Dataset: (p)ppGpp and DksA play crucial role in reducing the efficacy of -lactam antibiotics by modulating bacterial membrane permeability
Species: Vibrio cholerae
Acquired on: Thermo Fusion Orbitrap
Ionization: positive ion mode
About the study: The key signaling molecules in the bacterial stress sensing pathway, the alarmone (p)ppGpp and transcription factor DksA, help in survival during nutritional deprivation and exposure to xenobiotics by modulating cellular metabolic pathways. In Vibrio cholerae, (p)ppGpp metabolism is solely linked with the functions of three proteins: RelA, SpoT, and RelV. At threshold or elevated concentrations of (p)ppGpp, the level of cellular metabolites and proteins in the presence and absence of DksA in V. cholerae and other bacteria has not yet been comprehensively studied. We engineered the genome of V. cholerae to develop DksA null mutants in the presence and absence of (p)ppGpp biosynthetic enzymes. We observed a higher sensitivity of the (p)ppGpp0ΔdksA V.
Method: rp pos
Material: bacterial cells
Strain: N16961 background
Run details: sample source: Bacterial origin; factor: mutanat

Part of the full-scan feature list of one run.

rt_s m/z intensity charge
715 734.470 9.4e3 -
715 349.181 8.4e3 -
715 845.464 7.1e3 -
715 776.462 6.5e3 -
717 101.008 4.5e4 1
717 162.974 3.5e4 -
717 144.981 2.4e4 -
717 130.965 2.0e4 -
717 168.980 1.8e4 -
717 478.368 1.2e4 -
717 71.952 1.2e4 -
717 136.004 1.1e4 -
717 371.163 9.5e3 -
717 357.147 8.3e3 -
717 202.033 8.0e3 -
717 197.018 7.3e3 -
717 401.167 6.9e3 -
717 199.094 6.5e3 -
717 203.059 5.9e3 -
719 103.978 4.4e4 -
719 177.007 2.6e4 -
719 393.298 2.3e4 -
719 176.974 1.8e4 -
719 120.020 1.3e4 -
719 181.002 1.2e4 -
719 118.990 9.5e3 -
719 175.036 8.6e3 -
719 151.987 7.9e3 -
719 319.142 6.9e3 -
719 197.115 5.0e3 -
720 120.981 4.2e4 -
720 142.949 3.8e4 -
720 158.963 2.9e4 -
720 345.195 1.4e4 -
720 195.000 9.3e3 -
720 118.982 9.0e3 -
720 154.965 8.0e3 -
720 143.951 7.6e3 -
720 217.038 7.1e3 -
720 302.305 5.8e3 -
720 161.030 5.8e3 -
720 216.129 5.1e3 -
720 306.243 4.7e3 -
722 172.979 3.6e4 -
722 135.032 3.1e4 -
722 117.989 2.6e4 -
722 125.986 2.6e4 -
722 70.981 2.5e4 -
722 174.976 2.3e4 -
722 160.960 1.9e4 -
722 642.743 1.6e4 2
722 240.165 1.3e4 -
722 277.096 1.2e4 -
722 158.012 1.2e4 -
722 153.005 1.1e4 -
722 219.054 9.9e3 -
722 121.989 8.9e3 -
722 246.944 8.0e3 -
722 317.127 7.5e3 -
722 85.963 7.1e3 -
722 134.038 6.7e3 -
722 360.214 5.4e3 -
722 281.945 5.4e3 -
722 120.027 5.4e3 -
722 247.085 5.3e3 -
724 301.141 3.9e4 1
724 148.976 3.1e4 -
724 88.991 2.9e4 -
724 120.979 2.5e4 -
724 255.059 2.4e4 -
724 144.948 2.3e4 -
724 151.045 1.4e4 -
724 655.751 9.2e3 -
724 616.288 7.8e3 -
724 217.867 7.3e3 -
724 133.976 6.8e3 -
724 394.347 6.5e3 -
724 325.135 6.3e3 -
724 482.324 5.8e3 -
724 208.178 5.7e3 -
724 90.977 3.7e3 -
726 184.058 3.6e4 -
726 157.084 2.8e4 -
726 134.035 2.7e4 -
726 166.002 1.2e4 -
726 234.097 1.0e4 -
726 143.997 1.0e4 -
726 137.030 7.4e3 -
726 256.079 5.8e3 -
726 355.282 5.7e3 -
726 207.063 3.9e3 -
726 271.131 3.8e3 -
728 441.298 3.6e4 1
728 359.211 2.3e4 -
728 285.191 1.8e4 -
728 162.959 1.3e4 -
728 241.205 7.2e3 -
728 263.934 7.1e3 -
728 152.947 5.9e3 -
728 303.202 3.8e3 -
728 223.097 3.4e3 -
729 129.030 2.1e4 -
729 313.214 2.0e4 -
729 299.198 1.2e4 -
729 140.032 1.2e4 -
729 80.948 1.1e4 -
729 330.337 1.0e4 -
729 163.039 7.3e3 -
729 244.886 6.6e3 -
729 274.274 5.1e3 -
729 212.053 5.1e3 -
729 169.937 4.8e3 -
729 163.988 4.2e3 -
729 149.096 3.8e3 -
731 221.154 4.4e4 -
731 398.242 3.6e4 -
731 376.260 2.7e4 -
731 437.194 2.1e4 -
731 393.286 2.1e4 -
731 134.959 1.6e4 -
731 432.238 1.2e4 -
731 415.211 1.1e4 -
731 131.961 8.1e3 -
731 237.182 7.5e3 -
731 192.008 7.1e3 -
731 299.247 6.4e3 -
731 137.077 6.2e3 -
731 227.896 4.7e3 -
731 200.032 4.6e3 -
731 156.063 3.8e3 -
733 164.985 4.3e4 -
733 107.967 2.1e4 -
733 194.118 2.1e4 -
733 167.107 1.1e4 -
733 256.160 1.0e4 -
733 107.002 5.5e3 -
733 181.084 4.6e3 -
735 255.172 2.0e4 -
735 159.982 1.1e4 -
735 225.182 9.9e3 -
735 219.028 7.2e3 -
735 577.967 4.6e3 -
736 253.216 5.8e3 -
736 100.112 5.8e3 -
736 314.217 4.8e3 -
738 141.014 3.0e4 -
738 255.136 5.1e3 -
738 123.941 4.7e3 -
738 179.104 4.6e3 -
738 281.209 4.4e3 -
738 133.960 2.8e3 -
740 226.159 7.3e3 -
740 327.251 5.7e3 -
740 171.102 5.6e3 -
740 164.977 4.4e3 -
740 141.066 4.0e3 -
740 151.148 3.3e3 -
742 123.003 1.9e4 -
742 325.178 8.4e3 -
742 168.008 6.9e3 -
742 81.053 3.9e3 -
743 151.075 3.9e3 -
743 225.147 3.8e3 -
745 113.019 1.1e4 -
745 175.110 3.8e3 -
745 222.112 3.3e3 -
747 118.979 4.0e4 -
747 205.012 1.4e4 -
747 157.086 5.8e3 -
747 187.001 5.5e3 -
747 251.201 4.0e3 -
747 265.216 3.9e3 -
749 136.990 1.6e4 -
749 175.133 5.3e3 -
749 118.094 4.9e3 -
749 169.086 4.8e3 -
749 253.253 4.5e3 -
749 164.978 4.4e3 -
751 148.976 1.9e4 -
751 241.205 6.7e3 -
751 281.248 4.3e3 -
751 327.008 3.0e3 -
752 167.107 1.1e4 -
752 139.055 8.9e3 -
752 252.189 5.4e3 -
752 243.232 4.4e3 -
752 154.956 4.1e3 -
752 357.067 4.0e3 -
752 377.263 4.0e3 -
752 104.071 3.7e3 -
754 149.997 1.3e4 -
754 257.211 4.4e3 -
754 229.180 4.2e3 -
754 195.101 3.7e3 -
756 196.003 7.7e3 -
756 128.107 4.8e3 -
756 122.089 4.7e3 -
756 299.247 4.6e3 -
756 129.054 4.5e3 -
756 279.272 4.4e3 -
